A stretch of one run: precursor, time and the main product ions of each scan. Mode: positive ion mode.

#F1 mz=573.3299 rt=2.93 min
110.0759=328
129.1069=487
175.1233=446
185.0921=426
185.1289=330
187.1090=403
199.1825=372
201.1228=506
213.1597=456
215.1398=694
229.1170=381
229.1552=863
259.1416=396
573.3380=1000

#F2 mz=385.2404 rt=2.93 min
84.0857=568
86.1026=207
110.0748=1000
116.0757=324
120.0844=344
126.0949=253
129.1053=933
136.0775=535
143.1217=577
155.0848=281
169.1347=202
171.1160=302
201.1249=284
240.1323=178

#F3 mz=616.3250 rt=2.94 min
141.1063=218
169.0990=379
187.1096=127
215.1375=133
226.1174=188
228.1348=135
229.1528=135
230.1142=190
243.1356=148
254.1457=180
272.1598=169
327.1664=185
345.1755=1000
346.1784=132

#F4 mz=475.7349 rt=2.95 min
110.0746=505
131.0843=1000
156.0794=558
157.1345=336
159.0787=832
201.1244=556
209.1049=440
215.1381=692
227.1155=731
229.1175=467
247.1113=372
272.1603=368
364.1701=734
453.2091=507

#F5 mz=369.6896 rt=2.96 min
86.1024=881
110.0742=894
116.0753=393
120.0866=288
129.1059=1000
136.0780=529
156.0794=806
173.1299=499
175.1194=467
186.1241=396
187.1436=310
204.1341=250
213.0991=450
328.1200=278

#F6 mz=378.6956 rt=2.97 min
86.1009=198
102.0588=99
110.0754=365
120.0826=84
129.1058=98
131.0843=103
156.0788=1000
157.0808=90
173.1296=346
183.1150=185
189.0878=119
201.1238=204
217.0822=140
269.1586=192

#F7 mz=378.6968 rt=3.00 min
86.1014=372
110.0740=670
120.0857=280
129.1046=400
136.0781=346
150.0603=200
156.0794=1000
164.1084=278
173.1308=443
175.1206=298
200.1283=297
201.1259=414
269.1592=206
323.1950=202

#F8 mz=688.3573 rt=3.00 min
215.1381=535
228.1349=354
240.1337=411
243.1080=1000
243.1316=714
245.1136=522
314.1773=861
342.1754=603
357.1712=890
371.1943=500
438.2076=482
541.3050=562
551.2961=406
688.3656=619

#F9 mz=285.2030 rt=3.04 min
84.0858=227
86.1011=211
110.0742=155
120.0835=87
129.1066=313
130.0889=290
147.1153=725
183.1529=107
185.1672=155
199.1796=163
209.1288=107
226.1549=166
244.1657=1000
245.1694=102

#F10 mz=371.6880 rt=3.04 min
86.1022=144
110.0744=389
120.0836=144
129.1058=178
131.0842=395
156.0785=1000
157.0812=82
157.1362=132
159.0792=96
173.1292=78
201.1232=65
203.0678=57
269.1602=214
316.1488=91

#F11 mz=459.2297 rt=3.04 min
86.1016=473
104.0572=206
110.0751=208
129.1054=368
185.1666=360
187.1104=248
200.1391=1000
201.1248=237
207.1230=269
215.1382=380
228.1336=365
231.0974=337
235.1179=301
245.1135=872

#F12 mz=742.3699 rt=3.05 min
156.0780=709
159.0812=116
201.1275=134
229.1506=128
244.0925=120
269.1578=344
272.1603=130
325.1841=124
440.2512=140
471.2208=184
558.2550=121
626.3170=116
724.3636=117
742.3735=1000

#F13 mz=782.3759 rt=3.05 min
110.0750=186
136.0682=91
156.0779=133
169.0995=91
230.0812=107
269.1613=298
287.0937=99
373.1726=138
383.2028=222
514.2283=97
651.2892=109
765.3564=104
780.3624=101
782.3791=1000

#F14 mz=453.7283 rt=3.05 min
129.1058=1000
136.0780=508
157.1006=319
185.1671=299
187.1086=523
187.1458=308
201.1240=299
203.1222=555
215.1401=310
226.1166=305
227.1059=353
229.1550=394
288.1370=312
332.1894=314

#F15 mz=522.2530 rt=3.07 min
86.1005=96
102.0586=74
110.0741=123
120.0842=410
121.0869=97
129.1037=123
136.0797=203
159.0873=74
183.1143=72
187.1083=85
199.1078=88
201.1253=156
217.1188=1000
218.1217=126

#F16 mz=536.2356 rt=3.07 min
84.0866=259
129.1062=498
136.0789=565
141.0692=920
143.1209=263
155.0838=272
185.0965=244
187.1072=284
201.1241=1000
211.1446=253
215.1376=256
227.1028=293
256.0925=733
274.1026=259

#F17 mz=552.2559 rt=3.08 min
129.1045=295
136.0795=1000
181.0995=295
185.1677=196
187.1105=265
199.1073=337
215.1393=207
217.1188=625
235.1073=250
243.1343=417
244.1295=330
292.1295=467
318.1656=818
326.1996=198

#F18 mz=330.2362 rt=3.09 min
84.0496=146
84.0860=463
86.1008=767
103.0569=182
110.0755=1000
111.0774=177
120.0844=432
129.1047=208
130.0564=142
130.0873=147
136.0786=328
156.0786=186
159.0927=143
188.0730=137

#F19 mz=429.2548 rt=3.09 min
86.1012=1000
129.1042=574
143.1214=296
173.1292=608
183.1140=254
195.0876=228
201.1217=519
212.1021=1000
242.1514=252
243.1332=243
246.1794=300
270.1447=232
311.1698=284
360.2176=235

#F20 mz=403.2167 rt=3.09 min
86.1014=400
110.0763=113
120.0827=90
129.1049=256
143.1201=1000
157.0993=97
159.0943=150
171.1145=462
185.1655=129
201.1249=126
215.1400=210
233.1503=344
241.1350=118
258.1583=137

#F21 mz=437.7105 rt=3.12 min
120.0849=120
129.1047=542
130.0547=122
155.0836=126
156.0820=104
171.0788=419
186.1252=399
219.0797=1000
220.0875=108
247.0744=526
247.1092=514
248.1135=110
283.1745=467
284.1784=115

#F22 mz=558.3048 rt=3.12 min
86.1016=303
185.1662=263
201.1214=259
213.0857=339
215.1391=400
217.1187=338
225.1252=314
229.1187=283
242.1493=1000
243.1377=333
245.1137=328
272.1557=277
332.1451=731
547.2842=354

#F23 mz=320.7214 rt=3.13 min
84.0866=102
86.1008=103
120.0854=79
129.1045=196
130.0892=191
143.1200=447
147.1155=493
171.1144=55
185.1655=139
199.1807=114
213.1615=42
226.1548=138
244.1654=1000
245.1686=150

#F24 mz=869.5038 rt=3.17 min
201.0886=64
227.1008=92
228.1321=68
229.1511=94
247.1267=62
318.1739=104
340.1806=71
377.1463=94
431.2587=87
454.2269=91
455.2398=81
657.3575=479
658.3561=90
869.5042=1000

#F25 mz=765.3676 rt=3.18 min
187.1098=95
203.1026=134
449.2302=85
493.2422=80
542.2577=127
562.2891=143
615.3085=80
622.2975=80
646.3286=78
761.3931=110
762.3468=102
762.4048=111
763.3763=240
765.3704=1000

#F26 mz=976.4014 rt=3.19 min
229.1536=274
378.1447=136
504.1944=132
515.1541=146
628.2444=204
643.2352=136
645.2591=312
729.3022=152
757.2792=373
761.3163=141
774.3041=731
775.3119=228
974.5224=165
976.4016=1000

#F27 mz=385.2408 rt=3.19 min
86.1007=99
110.0747=223
127.0901=111
129.1038=378
155.0827=166
169.1344=257
183.1494=106
186.1253=173
197.1288=122
214.1190=214
215.1392=256
229.1542=1000
252.1105=143
275.1731=110

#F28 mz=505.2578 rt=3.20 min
86.1018=95
129.1060=304
132.0843=102
133.0637=277
197.1303=158
199.1799=99
213.0887=161
215.1386=363
216.1118=155
243.1335=1000
244.1338=241
261.1449=244
372.1733=196
444.2078=97

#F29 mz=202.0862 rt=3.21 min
115.0582=421
116.0584=113
117.0608=136
120.0828=62
142.0676=433
143.0742=345
144.0472=1000
144.0799=101
145.0559=520
155.0385=61
158.0590=116
160.0788=72
174.9877=74
176.9794=74

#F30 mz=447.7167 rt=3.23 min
86.1019=139
110.0750=213
155.0837=250
167.0948=244
178.0624=194
195.0883=833
199.1809=287
227.1749=253
229.1545=138
244.1290=1000
245.1310=105
263.1491=105
308.1700=253
423.1987=161

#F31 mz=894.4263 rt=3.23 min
195.0897=110
215.1382=31
244.1273=111
308.1725=90
423.2004=96
538.2252=178
539.2264=74
623.3143=144
633.2959=38
651.3091=603
652.3113=260
653.3084=58
748.3762=35
894.4322=1000

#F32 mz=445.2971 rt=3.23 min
86.1009=129
110.0750=323
122.0740=149
150.0680=105
167.0942=404
178.0622=399
187.1079=108
195.0885=1000
199.1808=277
201.1229=143
223.1566=76
227.1749=81
244.1293=164
308.1712=145

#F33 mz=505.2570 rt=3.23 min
86.1010=185
129.1057=458
133.0641=235
183.1486=169
201.1226=296
213.0865=255
215.1398=315
216.1122=173
235.1053=271
243.1337=1000
244.1317=422
245.1112=178
261.1435=184
300.1542=184

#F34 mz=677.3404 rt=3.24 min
129.1046=294
185.1286=425
197.1270=474
201.1248=302
203.1044=479
211.1441=312
213.0890=406
215.1405=293
217.0816=270
229.1545=303
231.0986=606
330.1640=311
362.1349=1000
677.3428=427

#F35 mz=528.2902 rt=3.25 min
86.1019=247
147.0784=577
173.1300=246
212.1021=370
213.0873=200
215.1403=265
217.1183=302
227.1019=192
228.1348=236
229.1551=1000
244.1279=479
260.1611=184
270.1786=191
329.1806=877

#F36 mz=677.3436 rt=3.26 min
185.1301=84
199.1817=65
201.1237=54
213.0864=65
314.1663=69
362.1364=1000
363.1380=162
364.1335=67
491.1828=64
557.2897=59
674.3461=125
675.3032=192
675.3486=131
677.3533=164

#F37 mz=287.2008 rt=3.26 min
84.0864=399
86.1009=512
87.1023=125
110.0769=267
120.0825=110
128.1124=270
129.1051=292
130.0891=625
147.1146=876
173.1293=1000
199.1822=333
201.1237=153
242.1836=106
260.1939=456

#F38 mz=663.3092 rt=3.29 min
171.1132=282
187.1078=638
229.1149=321
303.1273=389
344.1436=462
361.1819=232
368.1522=245
386.1635=420
437.2438=255
628.3409=1000
629.3492=302
660.3257=303
661.3181=282
663.3126=257

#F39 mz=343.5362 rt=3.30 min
86.1022=222
103.0579=131
115.0901=97
120.0846=1000
143.1203=172
147.1138=116
157.1003=141
173.1302=350
175.1210=113
185.0933=115
201.1235=166
229.1540=699
230.1575=128
255.1451=309

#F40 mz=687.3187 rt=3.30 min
148.0614=478
185.1298=271
203.1048=277
260.1231=273
261.1438=1000
345.2112=333
373.2097=417
472.2700=237
521.7310=286
557.2513=380
557.7502=293
558.2583=249
685.4586=402
687.3157=475

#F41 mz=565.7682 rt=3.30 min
120.0860=424
129.1044=273
187.0733=295
199.1095=309
201.1242=1000
215.1396=270
227.1015=300
229.1119=298
229.1523=408
235.1069=477
263.1020=451
279.1330=293
302.0963=741
421.1674=293

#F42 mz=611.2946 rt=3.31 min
155.0831=81
173.0921=18
186.0894=54
187.1074=29
201.1255=64
229.1195=32
244.1297=1000
245.1324=134
246.1360=18
257.1246=20
357.2168=22
410.1895=19
494.2461=24
522.2376=28

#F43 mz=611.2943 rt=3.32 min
155.0835=88
186.0885=39
187.1080=30
201.1238=45
202.0845=41
215.1405=31
229.1200=33
229.1537=47
244.1286=1000
245.1322=141
257.1255=28
410.1881=25
609.3215=29
611.2937=36

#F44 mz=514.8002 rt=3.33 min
86.1008=241
120.0840=345
129.1046=301
143.1202=272
187.1098=283
200.1396=258
201.1228=278
215.1386=448
228.1340=354
229.1540=372
286.1401=369
428.2588=283
441.2670=259
514.8032=1000

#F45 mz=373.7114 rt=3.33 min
86.1011=392
120.0834=289
129.1054=281
132.1056=206
136.0787=320
141.1054=212
159.0943=1000
196.1441=431
197.1294=922
204.1354=425
214.1562=259
215.1391=383
242.1500=520
243.1344=452

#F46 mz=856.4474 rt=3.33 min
229.1543=557
330.1396=162
356.1900=126
414.2314=145
415.2340=214
443.2250=331
500.2428=192
517.2723=234
600.3111=221
610.2906=307
611.2797=209
628.3018=1000
629.3081=170
856.4462=691

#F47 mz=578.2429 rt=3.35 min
120.0843=130
166.0883=91
173.0930=156
185.0940=361
201.0866=236
201.1251=84
213.0885=125
215.1385=196
231.0983=110
263.1380=1000
264.1430=144
301.1204=99
326.1709=98
378.1643=133

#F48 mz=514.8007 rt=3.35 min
120.0840=790
129.1053=612
136.0786=606
143.1207=539
185.1294=546
185.1651=501
201.1248=719
215.1392=755
228.1328=772
229.1196=490
229.1529=862
286.1368=574
302.1705=673
514.8029=1000

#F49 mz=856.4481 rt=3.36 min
228.1349=253
229.1517=590
356.1888=316
415.2278=347
443.2266=335
500.2397=226
538.2619=246
600.3156=267
610.2908=398
611.2830=249
628.3054=1000
629.3022=396
668.3719=320
856.4578=814

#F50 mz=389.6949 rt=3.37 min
103.0589=115
110.0756=567
120.0838=1000
129.1048=114
130.0901=113
147.1127=106
166.0624=98
173.1313=82
187.0871=91
188.0712=110
207.1200=77
235.1167=212
246.1228=122
257.1411=94

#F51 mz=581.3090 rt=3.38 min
120.0855=377
185.0937=378
201.1247=253
215.1397=1000
228.1317=235
229.1145=278
243.1333=326
244.1284=248
263.1404=293
286.1377=177
293.1120=198
308.1610=231
397.2079=253
563.2880=465

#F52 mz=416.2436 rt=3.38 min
84.0864=359
86.1006=489
120.0833=452
129.1054=394
143.1188=433
159.0928=495
171.1142=288
175.1210=433
188.0729=338
201.1252=353
229.1564=1000
240.1344=282
255.1465=481
272.1715=352

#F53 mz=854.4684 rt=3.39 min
229.1555=204
356.1904=135
425.1740=127
442.2038=128
538.2653=335
555.2845=601
556.2881=159
623.3586=130
640.3766=144
651.3512=423
652.3445=189
668.3704=1000
669.3744=477
854.4742=202

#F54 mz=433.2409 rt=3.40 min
86.1018=297
110.0750=208
116.0750=392
120.0846=1000
121.0859=109
129.1044=101
136.0765=138
141.0687=106
147.1182=96
159.0938=106
191.1193=668
192.1203=127
201.1263=198
219.1114=298

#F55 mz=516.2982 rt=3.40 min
86.1024=677
110.0767=869
120.0854=646
143.0836=1000
159.0950=448
173.1305=533
185.1285=545
185.1628=430
187.1448=693
197.1308=697
201.0853=528
201.1221=614
215.1389=677
272.1217=696

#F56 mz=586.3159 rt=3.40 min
120.0847=318
129.1065=400
159.0920=281
171.1512=601
185.1681=365
187.1100=1000
199.1446=505
213.1586=320
215.1399=410
229.1549=683
245.1118=385
287.1037=312
314.1681=306
358.1918=352

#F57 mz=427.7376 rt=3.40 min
86.1018=176
110.0745=116
120.0850=196
156.0788=119
173.1306=292
183.1502=109
185.1665=90
187.1076=362
199.1435=127
201.1238=155
211.1425=99
215.1400=102
229.1550=1000
279.1337=192

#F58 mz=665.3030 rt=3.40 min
147.0790=304
187.1066=245
205.0980=181
229.1536=729
245.1149=497
248.1275=215
263.1395=1000
286.1739=185
378.1621=207
419.1845=173
470.2571=183
662.3207=224
663.3278=382
665.3036=524

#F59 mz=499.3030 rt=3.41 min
84.0855=82
129.1058=159
169.1358=568
175.1107=69
183.1513=58
197.1290=495
201.1237=68
217.1171=56
272.1596=1000
273.1624=100
368.1929=63
441.3151=69
467.2603=76
469.3131=71

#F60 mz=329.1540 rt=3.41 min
103.0579=179
110.0751=903
111.0790=65
120.0847=1000
121.0871=109
156.0785=390
162.1039=72
166.0637=119
207.1237=131
225.0986=142
235.1164=233
243.1099=209
257.1386=108
285.1341=73

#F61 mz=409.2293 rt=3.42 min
86.1022=291
110.0754=227
120.0845=534
129.1056=434
143.1210=1000
156.0819=228
159.0932=921
166.0891=204
171.1146=189
196.1459=448
197.1297=426
201.1231=257
204.1367=751
214.1566=652

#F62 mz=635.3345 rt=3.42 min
120.0842=965
129.1065=558
173.1282=525
187.1074=412
201.1223=403
215.1397=514
233.1659=1000
243.1345=393
258.1096=424
261.1595=805
276.1321=533
357.1760=664
375.1821=398
405.1752=388

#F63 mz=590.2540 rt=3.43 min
110.0766=296
120.0845=396
129.1029=414
159.0932=1000
172.0737=330
173.1298=595
187.1091=334
197.1276=370
201.1254=659
215.1392=372
229.1172=301
229.1537=962
263.1382=371
274.1170=284

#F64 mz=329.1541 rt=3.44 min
103.0584=217
110.0751=1000
120.0842=976
121.0891=104
156.0786=464
162.1040=80
166.0632=107
207.1241=70
212.1173=86
225.0997=95
235.1177=142
243.1080=131
257.1395=99
285.1321=66

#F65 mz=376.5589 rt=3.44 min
86.1010=143
110.0750=138
120.0844=1000
157.1000=262
157.1356=156
173.1289=247
175.1196=163
185.0943=302
201.1233=186
207.1230=111
219.1509=284
235.1190=397
255.1459=223
272.1719=120

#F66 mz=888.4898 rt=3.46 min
159.0906=20
204.1354=19
386.2041=18
390.2102=137
391.2122=32
400.2169=27
471.2897=45
499.2835=63
500.2914=19
560.3110=32
647.3516=37
657.3717=19
685.3698=31
888.4937=1000

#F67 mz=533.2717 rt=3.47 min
86.1022=397
129.1042=317
136.0794=277
147.0775=299
157.0996=407
159.0929=283
187.1063=373
201.1198=375
215.1445=320
229.1541=456
234.1205=378
243.1368=321
263.1392=399
271.1392=1000

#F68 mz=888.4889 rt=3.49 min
187.1092=40
201.1163=29
229.1507=48
244.1265=45
390.2113=190
400.2158=33
471.2852=34
499.2794=72
586.2873=37
870.4998=28
885.4542=40
886.4294=49
886.4907=34
888.4921=1000

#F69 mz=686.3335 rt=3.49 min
183.1506=216
211.1437=258
215.1437=244
229.1542=411
232.1302=166
243.1312=178
279.1334=1000
442.2006=168
466.3010=330
565.3604=193
683.3355=180
684.3524=313
684.4290=644
686.3403=973

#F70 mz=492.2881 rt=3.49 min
86.1019=577
110.0738=629
120.0838=461
129.1051=711
136.0777=510
157.1363=565
201.1242=756
215.1394=903
227.1030=578
229.1172=562
229.1546=601
249.1593=411
263.1369=1000
486.2890=593

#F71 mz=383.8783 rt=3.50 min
86.1016=303
110.0763=294
120.0843=668
129.1046=250
136.0794=172
147.1136=178
156.1049=194
157.1332=380
169.1360=151
201.1253=1000
202.1258=176
229.1194=257
235.1128=226
263.1015=169

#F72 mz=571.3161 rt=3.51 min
120.0855=200
136.0781=255
171.1499=1000
183.1506=210
185.1294=199
199.1450=466
200.1423=291
203.1208=235
213.1609=215
217.1166=194
228.1327=311
229.1537=570
245.1114=215
343.1971=288

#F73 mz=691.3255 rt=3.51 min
129.1044=77
136.0772=214
201.1231=93
215.1377=67
229.1201=95
229.1556=479
230.1577=73
244.1298=58
278.1193=53
326.2065=1000
327.2092=191
366.1266=120
367.1328=54
463.1814=61

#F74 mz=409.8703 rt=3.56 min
86.1020=360
110.0760=325
120.0846=742
130.0667=579
159.0942=1000
166.0896=350
167.0864=225
170.0626=260
175.1203=765
196.1445=359
197.1312=519
227.1156=291
229.1561=475
304.1626=458

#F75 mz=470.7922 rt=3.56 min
86.1016=410
169.1355=247
197.1285=338
199.1791=254
201.1230=241
214.1562=544
215.1399=1000
228.1324=223
229.1197=383
229.1539=658
242.1494=993
243.1337=410
355.2403=241
428.2592=852

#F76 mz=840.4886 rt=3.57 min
129.1037=39
199.1139=39
215.1409=32
229.1544=44
242.1491=55
244.0914=35
263.1386=33
281.1125=42
344.1853=34
359.1752=36
502.2363=41
837.3891=57
838.4487=59
840.4914=1000

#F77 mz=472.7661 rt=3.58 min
86.1014=259
120.0842=191
183.1512=247
185.1665=248
197.1302=307
213.1626=172
215.1409=500
229.1178=332
229.1542=1000
242.1497=625
243.1339=668
259.1731=207
428.2596=887
429.2599=208

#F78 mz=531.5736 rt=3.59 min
110.0758=257
136.0782=229
169.0986=190
173.1296=238
201.1231=186
217.1348=282
229.1518=207
237.1235=693
245.1265=353
268.1624=430
316.1648=1000
387.2368=523
415.2306=610
416.2378=229

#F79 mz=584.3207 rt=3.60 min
86.1003=69
120.0854=97
183.1506=1000
184.1553=107
211.1444=575
212.1454=107
215.1351=67
229.1532=89
308.1939=75
357.2056=68
479.2531=858
479.7549=532
480.2559=147
584.3294=100

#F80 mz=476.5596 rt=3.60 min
86.1022=210
110.0748=986
118.0905=320
120.0841=404
183.1140=984
201.1239=244
214.1183=340
217.1342=302
229.1176=636
235.1184=336
245.1292=183
263.1375=1000
264.1408=193
382.1884=274

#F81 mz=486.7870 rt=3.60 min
86.1020=330
110.0766=237
129.1046=229
140.0722=255
147.1160=608
159.1147=269
185.1651=210
201.0881=244
201.1239=282
215.1398=1000
229.1535=400
243.1374=244
246.1809=254
314.1719=324

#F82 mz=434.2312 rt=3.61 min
86.1016=208
120.0856=301
129.1045=284
143.1202=246
159.0935=1000
175.1192=227
187.1084=221
197.1288=270
226.1197=278
232.1417=393
245.0918=827
262.1191=237
272.1599=200
345.2227=587

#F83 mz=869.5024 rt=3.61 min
272.1594=398
371.2282=229
467.2634=218
481.2731=145
485.2709=251
570.2892=175
570.3580=242
580.3447=689
581.3518=177
598.3550=1000
599.3594=319
628.3312=287
683.3696=241
869.5073=620

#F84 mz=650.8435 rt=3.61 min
187.1113=284
201.1242=359
215.1409=266
229.1535=269
230.0787=385
232.1378=379
235.1076=231
243.1351=247
279.1320=600
286.1369=458
364.1481=663
463.2180=644
576.2987=287
650.8438=1000

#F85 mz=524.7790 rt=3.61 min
120.0841=221
136.0774=843
137.0827=119
171.1513=897
199.1440=1000
200.1470=145
201.1244=184
229.1543=247
233.1276=113
263.1410=167
279.1330=130
344.1844=254
362.2042=164
425.7144=220

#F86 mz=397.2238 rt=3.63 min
86.1014=187
120.0840=324
129.1050=337
136.0787=112
143.1205=201
173.1299=1000
174.1334=112
201.1256=125
226.1200=191
229.1563=179
233.1682=113
244.1302=228
373.1895=148
391.1963=149

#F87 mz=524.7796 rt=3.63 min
120.0835=255
129.1054=179
136.0784=1000
159.0893=198
171.1520=840
173.1295=159
175.1207=209
183.1517=184
199.1447=783
229.1551=437
233.1290=168
263.1404=161
298.2112=196
404.2269=215

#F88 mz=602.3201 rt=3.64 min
86.1007=232
136.0766=264
169.1362=340
185.1275=241
185.1669=522
187.0724=232
213.1586=325
217.1202=252
229.1167=299
229.1541=1000
243.1327=266
245.1169=437
376.1845=440
602.3278=282

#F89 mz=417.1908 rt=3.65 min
110.0750=818
120.0847=591
136.0784=1000
143.1210=221
156.0789=766
166.0637=244
199.1820=193
207.1234=215
235.1180=516
237.1225=893
243.1082=384
245.1880=159
257.1389=154
285.1319=256

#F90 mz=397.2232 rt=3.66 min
86.1022=369
120.0837=1000
129.1052=562
136.0773=213
143.1190=319
173.1281=718
185.0923=167
197.1235=159
201.1233=385
207.1214=191
212.1073=174
226.1199=166
229.1584=255
244.1273=272

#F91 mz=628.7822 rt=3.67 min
105.0709=249
147.1141=111
171.0775=69
181.0608=166
188.1048=137
198.0868=74
199.0717=138
216.0980=1000
241.0849=92
245.1286=92
278.1509=160
345.1397=203
522.2734=477
523.2718=139

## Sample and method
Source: Mus musculus
Instrument: maXis 4G
Study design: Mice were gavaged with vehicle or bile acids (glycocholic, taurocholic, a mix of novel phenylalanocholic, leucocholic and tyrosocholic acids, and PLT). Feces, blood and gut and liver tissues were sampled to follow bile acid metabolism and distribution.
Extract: methanol-water (7:3)
Treatment: PLT bile acid gavage
Material: duodenum
Study: Bile acids gavage experiment
Tags: bile acids, mice
